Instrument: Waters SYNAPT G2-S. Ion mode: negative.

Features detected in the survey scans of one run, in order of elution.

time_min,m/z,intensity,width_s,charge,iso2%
3.12,405.117,3.6e3,5,-,-
3.12,240.123,2.5e3,5,-,-
3.12,289.164,2.3e3,8,1,-
3.12,223.061,1.8e3,6,-,-
3.12,518.160,1.7e3,4,-,-
3.12,373.148,1.3e3,6,-,-
3.12,292.046,1.2e3,4,-,-
3.12,515.077,1.1e3,10,-,-
3.12,231.087,1.0e3,6,-,-
3.12,413.144,8.8e2,10,-,-
3.12,218.085,7.0e2,5,-,-
3.12,372.147,5.9e2,8,-,-
3.12,333.120,5.1e2,9,-,-
3.12,101.024,3.6e2,9,-,-
3.12,397.110,3.2e2,10,-,-
3.15,209.045,1.7e3,4,-,-
3.15,243.142,1.4e3,4,-,-
3.15,451.121,1.2e3,6,-,-
3.15,283.154,8.1e2,6,-,-
3.15,229.108,5.5e2,9,-,-
3.15,302.053,5.4e2,7,-,-
3.15,263.128,4.8e2,7,-,-
3.15,376.136,4.1e2,10,-,-
3.15,334.129,3.4e2,9,-,-
3.16,183.102,5.6e3,6,-,-
3.16,404.179,3.5e3,3,-,-
3.16,211.060,2.4e3,5,-,-
3.16,262.111,2.2e3,5,-,-
3.16,361.127,1.7e3,7,-,-
3.16,306.137,7.8e2,14,-,-
3.16,282.097,5.4e2,12,-,-
3.16,260.092,3.7e2,6,-,-
3.16,471.184,3.2e2,9,-,-
3.18,379.209,2.2e3,3,-,-
3.18,637.135,2.0e3,4,1,-
3.18,307.138,1.7e3,5,-,-
3.18,306.135,1.0e3,11,-,-
3.18,489.135,7.9e2,7,-,-
3.18,382.188,7.0e2,5,-,-
3.18,431.190,6.5e2,14,-,-
3.18,314.054,5.4e2,4,-,-
3.18,315.178,4.5e2,10,-,-
3.18,447.184,4.5e2,16,-,-
3.18,185.118,4.0e2,8,-,-
3.20,248.092,3.8e3,4,-,-
3.20,358.147,2.3e3,4,-,-
3.20,276.089,2.2e3,3,-,-
3.20,171.102,1.8e3,5,-,-
3.20,243.123,1.2e3,7,-,-
3.20,547.140,8.4e2,4,-,-
3.20,253.056,7.7e2,4,-,-
3.20,199.133,7.2e2,4,-,-
3.20,317.157,5.5e2,5,-,-
3.20,548.172,4.6e2,4,-,-
3.20,335.132,3.2e2,6,-,-
3.21,439.157,2.2e3,4,-,-
3.21,383.130,2.0e3,4,-,-
3.21,365.179,1.6e3,12,-,-
3.21,308.152,1.3e3,7,-,-
3.21,256.118,1.2e3,4,-,-
3.21,236.093,1.2e3,4,-,-
3.21,481.094,1.2e3,5,-,-
3.21,273.170,1.0e3,3,-,-
3.21,389.141,8.8e2,6,-,-
3.21,417.209,8.5e2,5,-,-
3.21,200.129,7.8e2,8,-,-
3.21,405.211,7.7e2,5,-,-
3.21,226.108,7.3e2,8,-,-
3.21,343.137,4.5e2,7,-,-
3.21,261.133,3.6e2,5,-,-
3.21,559.108,3.1e2,16,-,-
3.23,158.061,5.6e3,4,-,-
3.23,195.113,3.9e3,3,-,-
3.23,401.061,3.3e3,3,-,-
3.23,186.056,2.9e3,3,-,-
3.23,217.144,2.3e3,4,-,-
3.23,508.217,2.0e3,5,1,-
3.23,461.068,2.0e3,5,-,-
3.23,324.014,1.4e3,4,-,-
3.23,345.155,1.0e3,12,-,-
3.23,585.211,9.9e2,3,-,-
3.23,256.028,7.8e2,6,-,-
3.23,453.172,7.3e2,7,-,-
3.23,212.093,5.5e2,5,-,-
3.23,379.173,5.2e2,19,-,-
3.23,334.131,4.4e2,6,-,-
3.23,493.131,4.1e2,8,-,-
3.23,255.123,3.3e2,7,-,-
3.25,240.123,5.1e3,4,1,-
3.25,359.169,4.1e3,4,-,-
3.25,347.168,3.0e3,10,-,-
3.25,375.163,9.2e2,11,-,-
3.25,539.118,5.6e2,11,-,-
3.25,311.149,3.9e2,9,-,-
3.25,441.082,3.3e2,30,-,-
3.27,543.040,4.3e3,6,1,12
3.27,271.153,3.1e3,5,-,-
3.27,575.138,3.0e3,4,-,-
3.27,467.055,2.1e3,6,-,-
3.27,385.147,1.7e3,4,-,-
3.27,607.124,1.3e3,7,-,-
3.27,346.129,1.3e3,9,-,-
3.27,193.035,1.2e3,6,-,-
3.27,463.083,9.8e2,4,-,-
3.27,213.077,9.2e2,7,-,-
3.27,245.092,8.9e2,4,-,-
3.27,541.024,8.3e2,6,-,-
3.27,523.141,4.9e2,10,-,-
3.27,379.195,4.8e2,5,-,-
3.27,357.079,4.7e2,4,-,-
3.27,305.115,4.1e2,8,-,-
3.27,203.081,4.0e2,8,-,-
3.27,167.071,3.4e2,16,-,-
3.28,433.110,5.6e3,5,1,-
3.28,113.024,4.0e3,6,-,-
3.28,267.029,4.0e3,6,-,-
3.28,435.219,2.7e3,7,1,-
3.28,423.054,1.8e3,5,-,-
3.28,389.178,1.2e3,10,-,-
3.28,333.154,1.0e3,7,-,-
3.28,371.093,8.4e2,3,-,-
3.28,531.076,6.9e2,4,-,-
3.28,301.163,6.5e2,8,-,-
3.28,335.169,4.0e2,9,-,-
3.28,427.157,3.7e2,8,-,-
3.30,258.133,4.0e3,5,-,-
3.30,194.082,6.8e2,6,-,-
3.30,285.168,6.5e2,5,-,-
3.30,282.134,5.3e2,14,-,-
3.30,447.214,5.0e2,15,-,-
3.30,325.091,4.8e2,8,-,-
3.30,348.110,4.4e2,5,-,-
3.30,432.187,3.5e2,11,-,-
3.30,391.194,3.2e2,22,-,-
3.33,359.132,3.2e3,5,1,-
3.33,418.205,1.2e3,6,-,-
3.33,419.226,1.2e3,5,-,-
3.33,276.090,1.1e3,5,-,-
3.33,186.113,7.6e2,8,-,-
3.33,287.185,6.2e2,6,-,-
3.33,420.172,5.9e2,8,-,-
3.33,407.190,5.3e2,10,-,-
3.33,299.149,3.1e2,20,-,-
3.35,322.094,5.3e3,3,-,-
3.35,224.092,1.9e3,3,-,-
3.35,477.099,1.4e3,5,-,-
3.35,625.134,1.3e3,14,-,-
3.35,429.209,9.1e2,9,-,-
3.35,425.178,7.6e2,6,-,-
3.35,517.061,5.6e2,5,-,-
3.35,525.145,5.0e2,8,-,-
3.35,301.071,3.7e2,6,-,-
3.36,237.040,4.5e3,4,-,-
3.36,497.065,3.8e3,4,1,-
3.36,356.987,2.4e3,4,-,-
3.36,248.092,1.8e3,5,-,-
3.36,383.130,1.3e3,6,-,-
3.36,240.978,1.1e3,4,-,-
3.36,336.964,1.1e3,4,-,-
3.36,115.003,9.8e2,4,-,-
3.36,481.094,8.0e2,7,-,-
3.36,447.220,3.7e2,6,-,-
3.38,461.105,4.3e3,4,1,7
3.38,597.119,4.2e3,3,1,-
3.38,381.011,3.5e3,46,-,-
3.38,201.113,2.6e3,5,-,-
3.38,461.068,2.0e3,5,-,-
3.38,365.016,1.8e3,43,-,-
3.38,466.107,1.8e3,4,1,-
3.38,306.006,1.7e3,4,-,-
3.38,388.176,1.4e3,5,-,-
3.38,301.143,1.3e3,3,-,-
3.38,505.167,1.3e3,4,-,-
3.38,558.132,5.7e2,36,-,-
3.38,499.152,5.2e2,11,-,-
3.38,367.011,4.4e2,24,-,-
3.40,326.030,3.3e3,4,-,-
3.40,113.024,2.7e3,4,-,-
3.40,331.138,2.2e3,4,-,-
3.40,447.118,1.9e3,4,-,-
3.40,505.131,1.1e3,4,-,-
3.40,248.004,8.8e2,15,-,-
3.40,695.169,7.6e2,20,1,-
3.40,132.048,7.4e2,6,-,-
3.40,373.148,6.8e2,4,-,-
3.40,339.053,6.7e2,7,-,-
3.40,415.027,5.7e2,4,-,-
3.40,229.017,5.5e2,20,-,-
3.40,397.147,3.9e2,6,-,-
3.40,506.200,3.8e2,6,-,-
3.40,497.131,3.6e2,12,-,-
3.40,401.141,3.3e2,17,-,-
3.40,179.055,3.1e2,13,-,-
3.42,459.087,2.5e3,5,1,-
3.42,502.014,2.5e3,5,1,-
3.42,197.081,1.5e3,3,-,-
3.42,377.195,1.4e3,7,-,-
3.42,271.153,1.2e3,4,-,-
3.42,604.236,1.1e3,4,-,-
3.42,337.997,9.3e2,6,-,-
3.42,274.068,8.6e2,5,-,-
3.42,237.112,7.9e2,4,-,-
3.42,412.104,7.0e2,4,1,-
3.42,441.173,5.5e2,16,-,-
3.42,378.081,5.2e2,4,-,-
3.42,334.091,4.7e2,5,-,-
3.42,443.187,4.5e2,22,-,-
3.42,336.036,3.1e2,4,-,-
3.43,218.049,2.7e3,10,-,-
3.43,219.069,2.2e3,4,-,-
3.43,321.154,1.9e3,4,-,-
3.43,435.219,1.6e3,8,-,-
3.43,185.081,1.5e3,4,-,-
3.43,301.164,6.2e2,10,-,-
3.43,350.005,3.8e2,9,-,-
3.45,347.169,4.2e3,7,1,-
3.45,606.253,3.6e3,8,1,12
3.45,247.154,3.6e3,4,-,-
3.45,628.234,1.2e3,8,1,-
3.45,382.013,6.6e2,24,-,-
3.45,317.196,5.5e2,10,-,-
3.45,626.139,3.9e2,16,-,-
3.45,227.128,3.8e2,9,-,-
3.45,543.035,3.3e2,6,-,-
3.47,244.082,1.6e3,5,-,-
3.47,186.113,1.6e3,5,-,-
3.47,327.107,6.8e2,6,-,-
3.47,525.157,5.5e2,6,-,-
3.47,577.116,4.5e2,8,-,-
3.48,377.143,2.6e3,6,1,-
3.48,489.099,2.5e3,5,-,-
3.48,407.095,2.2e3,5,-,-
3.48,265.143,1.9e3,6,-,-
3.48,319.138,1.7e3,5,-,-
3.48,313.069,1.3e3,5,-,-
3.48,285.039,1.1e3,7,-,-
3.48,251.055,5.8e2,6,-,-
3.48,274.009,4.3e2,23,-,-
3.48,383.007,4.2e2,33,-,-
3.48,378.197,4.1e2,10,-,-
3.48,463.124,3.8e2,7,-,-
3.48,462.072,3.4e2,9,-,-
3.48,529.130,3.1e2,7,-,-
3.51,485.166,3.0e3,6,1,-
3.51,141.092,2.7e3,4,-,-
3.51,569.053,2.3e3,5,-,-
3.51,455.187,2.2e3,7,1,-
3.51,839.316,2.2e3,5,-,-
3.51,471.087,2.1e3,4,-,-
3.51,668.161,2.0e3,5,1,-
3.51,508.218,1.5e3,9,1,-
3.51,248.095,1.3e3,9,-,-
3.51,523.122,1.0e3,7,-,-
3.51,834.282,1.0e3,6,-,-
3.51,487.123,8.9e2,6,-,-
3.51,315.086,7.3e2,5,-,-
3.51,362.161,7.1e2,8,-,-
3.51,718.168,6.6e2,7,-,-
3.51,627.095,4.3e2,7,-,-
3.51,517.154,4.3e2,7,-,-
3.51,318.138,3.1e2,9,-,-
3.53,363.164,5.6e3,6,1,-
3.53,433.111,4.3e3,5,-,-
3.53,269.045,3.2e3,7,-,-
3.53,835.289,1.1e3,5,-,-
3.53,483.111,9.4e2,6,1,-
3.53,665.331,8.7e2,5,-,-
3.53,543.041,8.0e2,7,-,-
3.53,261.134,5.6e2,6,-,-
3.53,207.063,5.4e2,7,-,-
3.53,333.153,4.8e2,7,-,-
3.55,491.115,1.3e3,8,-,-
3.55,461.130,8.3e2,6,-,-
3.55,419.190,5.4e2,7,-,-
3.55,811.261,5.2e2,6,-,-
3.55,404.172,5.0e2,12,-,-
3.55,139.113,3.1e2,9,-,-
3.56,371.078,3.2e3,4,-,-
3.56,321.154,2.5e3,8,1,-
3.56,380.173,2.2e3,5,1,-
3.56,240.124,2.1e3,4,-,-
3.56,485.044,9.4e2,4,-,-
3.56,348.111,8.2e2,4,-,-
3.56,433.204,7.6e2,5,-,-
3.56,666.143,7.6e2,4,-,-
3.56,217.144,7.0e2,4,-,-
3.56,547.013,6.8e2,4,-,-
3.56,197.082,5.9e2,5,-,-
3.56,419.094,5.3e2,9,-,-
3.56,389.144,4.9e2,7,-,-
3.56,165.019,4.0e2,5,-,-
3.56,171.103,3.2e2,6,-,-
3.58,469.071,5.4e3,5,1,-
3.58,242.139,3.9e3,4,1,-
3.58,271.060,3.9e3,5,1,-
3.58,583.008,1.4e3,5,-,-
3.58,309.143,1.3e3,5,-,-
3.58,385.090,1.1e3,5,-,-
3.58,716.157,1.0e3,4,-,-
3.58,258.134,8.6e2,4,-,-
3.58,388.011,8.1e2,20,-,-
3.58,686.985,5.3e2,4,-,-
3.58,199.097,4.3e2,8,-,-
3.58,381.156,4.1e2,7,-,-
3.58,651.148,3.8e2,4,-,-
3.60,417.210,1.0e3,6,-,-
3.60,231.123,7.3e2,7,-,-
3.60,180.912,6.3e2,8,-,-
3.60,269.138,4.1e2,6,-,-
3.62,489.063,3.7e3,4,1,-
3.62,557.129,2.0e3,45,-,-
3.62,413.142,1.9e3,4,-,-
3.62,691.147,1.2e3,4,-,-
3.62,371.169,1.1e3,5,-,-
3.62,137.024,5.4e2,9,-,-
3.62,149.061,3.7e2,14,-,-
3.62,559.110,3.6e2,17,-,-
3.63,383.168,5.5e3,6,-,-
3.63,359.133,1.9e3,5,-,-
3.63,348.147,1.3e3,8,-,-
3.63,445.039,1.2e3,4,-,-
3.63,177.095,1.1e3,4,-,-
3.63,218.085,9.9e2,4,-,-
3.63,252.033,8.6e2,19,-,-
3.63,475.109,7.2e2,6,-,-
3.63,399.124,4.8e2,4,-,-
3.63,379.010,3.7e2,23,-,-
3.63,232.874,3.5e2,16,-,-
3.63,431.097,3.1e2,5,-,-
3.65,210.076,4.8e3,5,-,-
3.65,239.128,4.6e3,5,-,-
3.65,324.155,4.4e3,5,-,-
3.65,216.909,2.4e3,21,-,-
3.65,193.035,2.1e3,6,-,-
3.65,194.082,7.4e2,14,-,-
3.65,172.077,7.0e2,20,-,-
3.65,481.135,6.1e2,5,-,-
3.65,497.091,5.4e2,8,-,-
3.65,132.048,4.6e2,12,-,-
3.65,266.106,4.1e2,7,-,-
3.65,272.158,3.8e2,13,-,-
3.65,253.039,3.2e2,14,-,-
3.65,401.089,3.1e2,6,-,-
3.67,449.105,5.1e3,6,-,-
3.67,184.097,3.4e3,6,-,-
3.67,547.071,2.6e3,5,1,-
3.67,240.124,1.8e3,5,-,-
3.67,344.116,1.6e3,13,1,-
3.67,422.146,8.9e2,7,-,-
3.67,198.114,8.8e2,4,-,-
3.67,289.001,3.9e2,16,-,-
3.67,336.857,3.7e2,16,-,-
3.70,336.147,2.1e3,15,-,-
3.70,273.076,1.7e3,5,-,-
3.70,445.074,1.6e3,7,1,-
3.70,805.321,1.5e3,5,-,-
3.70,270.060,9.6e2,20,-,-
3.71,636.170,3.5e3,5,1,-
3.71,439.098,3.0e3,5,-,-
3.71,175.097,2.4e3,4,-,-
3.71,553.036,2.1e3,6,-,-
3.71,241.086,2.0e3,5,-,-
3.71,686.186,1.2e3,5,-,-
3.71,267.123,1.1e3,9,-,-
3.71,501.069,6.5e2,6,-,-
3.71,273.040,4.5e2,6,-,-
3.71,270.047,4.4e2,5,-,-
3.71,114.028,3.7e2,11,-,-
3.73,435.220,1.1e3,7,-,-
3.73,657.012,8.1e2,8,-,-
3.73,145.013,4.4e2,10,-,-
3.75,644.169,5.4e3,3,1,-
3.75,307.132,2.5e3,5,-,-
3.75,622.187,1.7e3,3,1,-
3.75,399.163,1.6e3,5,-,-
3.75,259.028,6.1e2,8,-,-
3.75,445.103,4.9e2,5,-,-
3.75,439.157,4.8e2,5,-,-
3.75,261.006,3.9e2,32,-,-
3.75,449.196,3.4e2,11,-,-
3.75,299.150,3.2e2,27,-,-
3.75,425.180,3.1e2,8,-,-
3.76,462.049,1.5e3,4,-,-
3.76,291.090,9.3e2,18,-,-
3.76,311.148,7.4e2,7,-,-
3.76,594.286,7.2e2,4,-,-
3.76,248.096,6.6e2,15,-,-
3.76,443.189,6.2e2,4,-,-
3.76,283.118,5.5e2,11,-,-
3.76,444.190,5.5e2,11,-,-
3.76,559.142,5.0e2,12,-,-
3.76,437.945,4.8e2,5,-,-
3.76,477.100,4.4e2,6,-,-
3.76,213.005,4.0e2,19,-,-
3.76,360.145,3.9e2,13,-,-
3.76,337.150,3.9e2,14,-,-
3.78,303.991,2.4e3,5,1,-
3.78,327.108,1.8e3,4,-,-
3.78,551.067,1.6e3,4,1,-
3.78,405.174,1.0e3,11,-,-
